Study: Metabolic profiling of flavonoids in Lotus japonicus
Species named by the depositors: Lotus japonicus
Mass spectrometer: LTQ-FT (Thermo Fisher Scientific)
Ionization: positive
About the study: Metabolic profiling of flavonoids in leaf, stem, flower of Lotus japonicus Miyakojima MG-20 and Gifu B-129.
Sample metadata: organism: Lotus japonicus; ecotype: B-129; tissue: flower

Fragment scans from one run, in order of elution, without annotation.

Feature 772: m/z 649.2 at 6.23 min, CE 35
strong (>30%): 325.0
medium (5-30%): 288.8 486.7 271.0
weak (<5%): 253.0 241.2 486.0 258.9 223.1 439.1 631.1 307.2 247.2 450.8

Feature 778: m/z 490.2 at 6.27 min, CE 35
strong (>30%): 148.0
weak (<5%): 309.8 471.8 324.9 360.0 399.5 166.1 327.9 177.1 378.0

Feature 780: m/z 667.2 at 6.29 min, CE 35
strong (>30%): 325.0 486.6
medium (5-30%): 648.8 504.9 289.0 324.3 342.9 504.2
weak (<5%): 326.0 450.8 487.5 271.0 288.3 259.0 253.1 249.2 223.1 648.2 647.0 290.1 306.8 342.1

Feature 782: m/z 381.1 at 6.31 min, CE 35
strong (>30%): 311.9 290.1
medium (5-30%): 313.0 314.0
weak (<5%): 291.1 219.1 175.2 362.9

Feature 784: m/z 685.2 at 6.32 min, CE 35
strong (>30%): 504.6 324.9 486.7 666.6 343.0
medium (5-30%): 648.7 342.3 486.0 288.9
weak (<5%): 525.1 325.9 522.9 487.8 270.8 360.1 429.0 450.9 384.9 513.7 505.9 503.2 522.0

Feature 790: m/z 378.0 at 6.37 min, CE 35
strong (>30%): 310.0
medium (5-30%): 309.0 311.1
weak (<5%): 308.0 288.2

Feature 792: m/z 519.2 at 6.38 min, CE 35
strong (>30%): 177.0
weak (<5%): 339.1 348.3 500.4 446.0 501.1 356.4 502.4 413.1 384.4

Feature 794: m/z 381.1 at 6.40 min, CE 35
strong (>30%): 311.9 289.9
medium (5-30%): 312.9 314.0 290.6
weak (<5%): 305.3 217.0 362.9

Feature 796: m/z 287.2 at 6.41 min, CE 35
strong (>30%): 268.9 251.0
medium (5-30%): 269.9 252.1 198.1
weak (<5%): 277.3 278.0 243.7 230.0 279.3 212.2 200.2 106.1 154.2 229.0 213.0

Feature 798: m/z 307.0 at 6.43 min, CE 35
strong (>30%): 288.1 289.1 244.1
medium (5-30%): 280.1 290.1 266.0 202.2 215.3 216.9 173.0 145.2 218.2
weak (<5%): 297.3 175.1 201.5 146.1 296.7 178.0 207.6 270.9 203.1 245.1

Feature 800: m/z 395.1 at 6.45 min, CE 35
strong (>30%): 303.8 305.1 146.1
medium (5-30%): 377.1 248.3 203.1 205.2 296.9 297.8 147.2 290.1 288.8 358.1 296.3 198.1 233.0
weak (<5%): 306.2 375.9 335.0 281.3 349.2 359.0

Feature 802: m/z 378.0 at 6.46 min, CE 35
strong (>30%): 310.0
medium (5-30%): 309.2 311.0 308.0 288.2
weak (<5%): 216.1 330.9

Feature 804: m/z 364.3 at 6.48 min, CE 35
strong (>30%): 116.0
medium (5-30%): 249.0 203.1 275.1
weak (<5%): 347.1 288.3 117.0 273.4 185.2 305.1 346.1 266.2

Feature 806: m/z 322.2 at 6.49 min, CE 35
strong (>30%): 116.1
weak (<5%): 117.1

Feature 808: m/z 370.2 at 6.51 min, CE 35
strong (>30%): 116.1
weak (<5%): 117.2 322.9

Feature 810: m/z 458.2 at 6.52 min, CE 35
strong (>30%): 324.1 325.0 439.9 361.9 439.1 440.9 427.5 296.1 378.7
medium (5-30%): 277.7 322.2 342.1 377.9 414.4 213.0 344.0 295.2 203.1 132.4 203.9 352.9 321.0

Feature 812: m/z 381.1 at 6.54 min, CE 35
strong (>30%): 311.9
medium (5-30%): 314.0 312.9 219.2
weak (<5%): 201.1 334.1 335.0

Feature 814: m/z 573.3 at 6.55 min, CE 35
strong (>30%): 554.0 439.9 555.0 441.1 427.4 492.8 458.0 457.0 531.1 512.7 194.9
medium (5-30%): 442.1 383.2 532.7 422.2 426.3 555.9 477.7 536.2 202.2 499.0 437.6

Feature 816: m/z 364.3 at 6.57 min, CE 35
strong (>30%): 116.1
medium (5-30%): 249.1 203.0 185.0
weak (<5%): 117.1

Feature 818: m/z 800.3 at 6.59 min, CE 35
strong (>30%): 458.3 459.5 671.1
medium (5-30%): 470.2 379.3 568.9 637.7

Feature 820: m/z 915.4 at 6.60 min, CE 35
strong (>30%): 799.8 457.9 798.9
medium (5-30%): 778.6 343.1 572.9 555.4 428.3 411.0 745.0 818.7

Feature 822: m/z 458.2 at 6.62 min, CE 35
strong (>30%): 440.2 278.3 324.9 295.2 277.3

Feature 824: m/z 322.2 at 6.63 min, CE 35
strong (>30%): 116.0
weak (<5%): 117.1

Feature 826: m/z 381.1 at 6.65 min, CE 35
strong (>30%): 312.0
medium (5-30%): 312.9 314.0
weak (<5%): 201.0 219.1

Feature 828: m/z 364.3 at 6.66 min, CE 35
strong (>30%): 116.1 203.0
medium (5-30%): 185.0 249.0
weak (<5%): 117.2

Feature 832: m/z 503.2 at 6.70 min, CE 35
strong (>30%): 161.1
medium (5-30%): 160.0
weak (<5%): 144.1 387.0

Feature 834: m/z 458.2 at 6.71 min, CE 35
strong (>30%): 295.7 277.8 404.0 134.1 314.8 366.7 145.1 288.3 325.1

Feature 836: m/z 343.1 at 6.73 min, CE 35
strong (>30%): 324.8 288.9
medium (5-30%): 180.0 325.9 271.0
weak (<5%): 258.8 289.9 163.0 274.1 127.1 307.2 145.0 181.0 276.0

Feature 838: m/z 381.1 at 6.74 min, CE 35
strong (>30%): 311.9
medium (5-30%): 312.9 314.0
weak (<5%): 219.0 201.1 204.2

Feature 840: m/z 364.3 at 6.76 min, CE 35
strong (>30%): 116.1 203.1 185.0
medium (5-30%): 249.0 281.6
weak (<5%): 282.4 117.1 272.4 250.1 273.1 235.2 191.3
